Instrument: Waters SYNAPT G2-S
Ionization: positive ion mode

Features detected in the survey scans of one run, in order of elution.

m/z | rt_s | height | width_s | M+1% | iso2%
266.177 | 771 | 1.9e2 | 28 | - | -
279.094 | 775 | 1.5e3 | 256 | 25 | -
147.092 | 775 | 4.8e2 | 115 | - | -
430.390 | 775 | 3.9e2 | 28 | - | -
250.180 | 775 | 3.5e2 | 44 | - | -
172.112 | 775 | 2.8e2 | 24 | - | -
167.093 | 775 | 2.7e2 | 56 | - | -
302.078 | 775 | 2.6e2 | 56 | - | -
199.095 | 775 | 2.5e2 | 59 | - | -
255.159 | 775 | 1.9e2 | 28 | - | -
279.092 | 779 | 1.1e3 | 36 | - | -
310.915 | 779 | 4.2e2 | 20 | - | -
356.193 | 779 | 3.5e2 | 51 | - | -
246.205 | 779 | 3.3e2 | 21 | - | -
197.129 | 779 | 2.4e2 | 44 | - | -
126.091 | 779 | 2.3e2 | 24 | - | -
231.252 | 779 | 1.9e2 | 31 | - | -
203.134 | 779 | 1.8e2 | 36 | - | -
107.061 | 783 | 5.3e2 | 131 | - | -
207.124 | 783 | 4.4e2 | 56 | - | -
193.132 | 783 | 4.2e2 | 32 | - | -
162.114 | 783 | 4.0e2 | 77 | - | -
111.068 | 783 | 3.2e2 | 79 | - | -
445.168 | 783 | 2.4e2 | 39 | - | -
247.167 | 787 | 9.4e2 | 25 | - | -
177.114 | 787 | 5.7e2 | 40 | - | -
154.098 | 787 | 4.9e2 | 36 | - | -
359.203 | 787 | 3.0e2 | 92 | - | -
122.072 | 787 | 2.7e2 | 87 | - | -
182.190 | 787 | 2.5e2 | 31 | - | -
207.150 | 787 | 2.4e2 | 51 | - | -
165.114 | 792 | 2.4e3 | 28 | - | -
232.897 | 792 | 2.1e3 | 23 | - | -
102.128 | 792 | 1.9e3 | 15 | - | -
216.922 | 792 | 1.8e3 | 25 | - | -
110.072 | 792 | 9.8e2 | 243 | - | -
123.941 | 792 | 9.7e2 | 56 | - | -
234.894 | 792 | 9.1e2 | 15 | - | -
139.915 | 792 | 8.9e2 | 28 | - | -
107.967 | 792 | 6.7e2 | 63 | - | -
751.799 | 792 | 5.5e2 | 20 | - | -
381.109 | 792 | 5.4e2 | 15 | - | -
112.896 | 792 | 5.3e2 | 84 | - | -
255.120 | 792 | 5.1e2 | 51 | - | -
153.114 | 792 | 4.4e2 | 118 | - | -
327.903 | 792 | 4.2e2 | 23 | - | -
411.865 | 792 | 3.3e2 | 28 | - | -
453.848 | 792 | 2.9e2 | 44 | - | -
393.296 | 792 | 2.9e2 | 36 | - | -
146.981 | 795 | 1.7e3 | 20 | - | -
148.088 | 795 | 1.6e3 | 148 | - | -
530.848 | 795 | 1.6e3 | 12 | - | -
436.859 | 795 | 1.6e3 | 15 | - | -
213.111 | 795 | 1.6e3 | 240 | - | -
274.873 | 795 | 1.3e3 | 12 | - | -
368.871 | 795 | 1.3e3 | 15 | - | -
708.805 | 795 | 1.3e3 | 12 | - | -
259.915 | 795 | 1.2e3 | 12 | - | -
818.774 | 795 | 1.2e3 | 12 | - | -
248.871 | 795 | 1.1e3 | 28 | - | -
410.851 | 795 | 1.1e3 | 12 | - | -
478.836 | 795 | 1.0e3 | 12 | - | -
792.769 | 795 | 9.8e2 | 12 | - | -
290.074 | 795 | 8.1e2 | 23 | - | -
190.913 | 795 | 8.0e2 | 25 | - | -
452.833 | 795 | 7.7e2 | 12 | - | -
384.846 | 795 | 7.1e2 | 15 | - | -
243.942 | 795 | 7.1e2 | 43 | - | -
189.114 | 795 | 6.9e2 | 32 | - | -
260.897 | 795 | 5.8e2 | 20 | - | -
292.072 | 795 | 5.7e2 | 15 | - | -
218.921 | 795 | 5.6e2 | 15 | - | -
683.810 | 795 | 5.2e2 | 15 | - | -
698.775 | 795 | 5.0e2 | 20 | - | -
506.842 | 795 | 4.9e2 | 12 | - | -
249.048 | 795 | 4.6e2 | 28 | - | -
363.927 | 795 | 4.5e2 | 20 | - | -
188.119 | 795 | 3.8e2 | 243 | - | -
454.830 | 795 | 3.0e2 | 35 | - | -
271.166 | 799 | 1.6e3 | 15 | - | -
121.040 | 799 | 1.3e3 | 15 | - | -
694.829 | 799 | 5.0e2 | 28 | - | -
108.962 | 807 | 1.7e3 | 16 | - | -
109.970 | 807 | 1.6e3 | 20 | - | -
132.956 | 807 | 1.5e3 | 12 | - | -
133.064 | 807 | 1.1e3 | 25 | - | -
184.886 | 807 | 1.1e3 | 12 | - | -
153.949 | 807 | 5.3e2 | 16 | - | -
197.916 | 807 | 4.5e2 | 44 | - | -
122.965 | 812 | 1.3e3 | 16 | - | -
127.980 | 812 | 4.7e2 | 20 | - | -
118.066 | 812 | 3.4e2 | 71 | - | -
171.102 | 812 | 1.6e2 | 28 | - | -
113.940 | 815 | 6.5e2 | 28 | - | -
112.979 | 815 | 4.2e2 | 44 | - | -
258.886 | 815 | 4.1e2 | 39 | - | -
151.950 | 815 | 3.9e2 | 24 | - | -
111.969 | 820 | 9.5e2 | 32 | - | -
230.891 | 820 | 8.1e2 | 31 | - | -
138.961 | 820 | 5.0e2 | 24 | - | -
217.860 | 820 | 3.3e2 | 31 | - | -
183.955 | 820 | 2.5e2 | 32 | - | -
139.964 | 820 | 2.3e2 | 47 | - | -
142.967 | 823 | 2.3e3 | 32 | - | -
101.940 | 823 | 9.6e2 | 31 | - | -
124.956 | 823 | 7.6e2 | 63 | - | -
135.993 | 823 | 6.3e2 | 55 | - | -
219.898 | 823 | 5.5e2 | 20 | - | -
218.868 | 823 | 4.7e2 | 47 | - | -
138.986 | 823 | 3.1e2 | 28 | - | -
213.890 | 823 | 3.0e2 | 28 | - | -
325.872 | 823 | 2.3e2 | 36 | - | -
114.971 | 827 | 1.8e3 | 58 | - | -
172.978 | 827 | 1.1e3 | 43 | - | -
201.887 | 827 | 1.0e3 | 28 | - | -
276.885 | 827 | 9.6e2 | 31 | - | -
279.864 | 827 | 7.3e2 | 32 | - | -
392.815 | 827 | 5.6e2 | 31 | - | -
234.863 | 827 | 5.2e2 | 31 | - | -
160.964 | 827 | 5.2e2 | 32 | - | -
222.960 | 827 | 4.4e2 | 39 | - | -
150.915 | 827 | 4.1e2 | 39 | - | -
133.912 | 827 | 4.0e2 | 42 | - | -
226.965 | 827 | 3.2e2 | 58 | - | -
114.937 | 827 | 2.9e2 | 31 | - | -
246.861 | 827 | 2.6e2 | 44 | - | -
367.890 | 827 | 1.5e2 | 24 | - | -
112.957 | 831 | 2.4e3 | 36 | - | -
130.967 | 831 | 2.1e3 | 58 | - | -
167.918 | 831 | 1.7e3 | 71 | 14 | -
131.951 | 831 | 1.2e3 | 50 | - | -
262.857 | 831 | 1.2e3 | 28 | - | -
181.933 | 831 | 1.1e3 | 55 | - | -
247.892 | 831 | 1.1e3 | 31 | - | -
196.912 | 831 | 9.7e2 | 32 | - | -
275.888 | 831 | 8.9e2 | 24 | - | -
145.930 | 831 | 8.2e2 | 28 | - | -
102.014 | 831 | 7.1e2 | 32 | - | -
149.907 | 831 | 4.9e2 | 39 | - | -
172.862 | 831 | 4.6e2 | 28 | - | -
303.884 | 831 | 4.2e2 | 20 | - | -
186.957 | 831 | 4.0e2 | 53 | - | -
188.938 | 831 | 3.9e2 | 23 | - | -
193.931 | 831 | 3.9e2 | 66 | - | -
260.862 | 831 | 2.2e2 | 28 | - | -
367.833 | 831 | 1.9e2 | 38 | - | -
261.906 | 831 | 1.8e2 | 28 | - | -
191.941 | 835 | 1.9e3 | 36 | - | -
192.923 | 835 | 9.2e2 | 24 | - | -
193.917 | 835 | 8.1e2 | 36 | - | -
411.757 | 835 | 5.0e2 | 21 | - | -
100.932 | 835 | 3.2e2 | 47 | - | -
385.837 | 835 | 3.0e2 | 16 | - | -
270.905 | 835 | 2.8e2 | 40 | - | -
234.944 | 835 | 2.8e2 | 59 | - | -
260.887 | 835 | 2.6e2 | 20 | - | -
202.895 | 835 | 2.3e2 | 50 | - | -
238.934 | 835 | 2.2e2 | 23 | - | -
290.860 | 835 | 2.2e2 | 58 | - | -
289.914 | 835 | 2.1e2 | 38 | - | -
131.003 | 835 | 1.7e2 | 35 | - | -
322.889 | 839 | 5.1e2 | 34 | - | -
396.790 | 839 | 2.8e2 | 38 | - | -
250.955 | 839 | 2.8e2 | 24 | - | -
110.961 | 839 | 2.4e2 | 38 | - | -
311.837 | 839 | 2.0e2 | 40 | - | -
165.922 | 839 | 1.9e2 | 35 | - | -
197.907 | 843 | 4.3e2 | 31 | - | -
210.940 | 843 | 4.2e2 | 35 | - | -
219.896 | 843 | 3.0e2 | 32 | - | -
202.964 | 843 | 1.5e2 | 32 | - | -
270.896 | 843 | 1.4e2 | 46 | - | -
169.906 | 847 | 3.0e2 | 24 | - | -
325.863 | 847 | 2.1e2 | 32 | - | -
129.983 | 847 | 2.0e2 | 24 | - | -
259.888 | 847 | 1.4e2 | 30 | - | -
174.989 | 851 | 1.7e2 | 30 | - | -
177.128 | 851 | 1.6e2 | 40 | - | -
258.890 | 851 | 1.6e2 | 22 | - | -
130.978 | 854 | 4.4e2 | 35 | - | -
261.922 | 854 | 2.4e2 | 27 | - | -
471.792 | 854 | 1.6e2 | 42 | - | -
247.887 | 858 | 3.0e2 | 24 | - | -
280.096 | 858 | 2.4e2 | 40 | - | -
195.087 | 858 | 2.1e2 | 22 | - | -
159.117 | 862 | 1.6e2 | 34 | - | -
171.099 | 862 | 1.1e2 | 35 | - | -
261.130 | 866 | 2.3e2 | 19 | - | -
216.934 | 866 | 1.9e2 | 55 | - | -
267.875 | 866 | 1.9e2 | 27 | - | -
160.097 | 866 | 1.8e2 | 26 | - | -
275.882 | 870 | 3.0e2 | 24 | - | -
224.907 | 870 | 2.2e2 | 46 | - | -
195.930 | 870 | 1.9e2 | 16 | - | -
143.958 | 870 | 1.4e2 | 24 | - | -
108.962 | 870 | 1.2e2 | 19 | - | -
296.907 | 873 | 2.1e2 | 27 | - | -
250.955 | 886 | 2.9e2 | 32 | - | -
227.938 | 886 | 2.0e2 | 23 | - | -
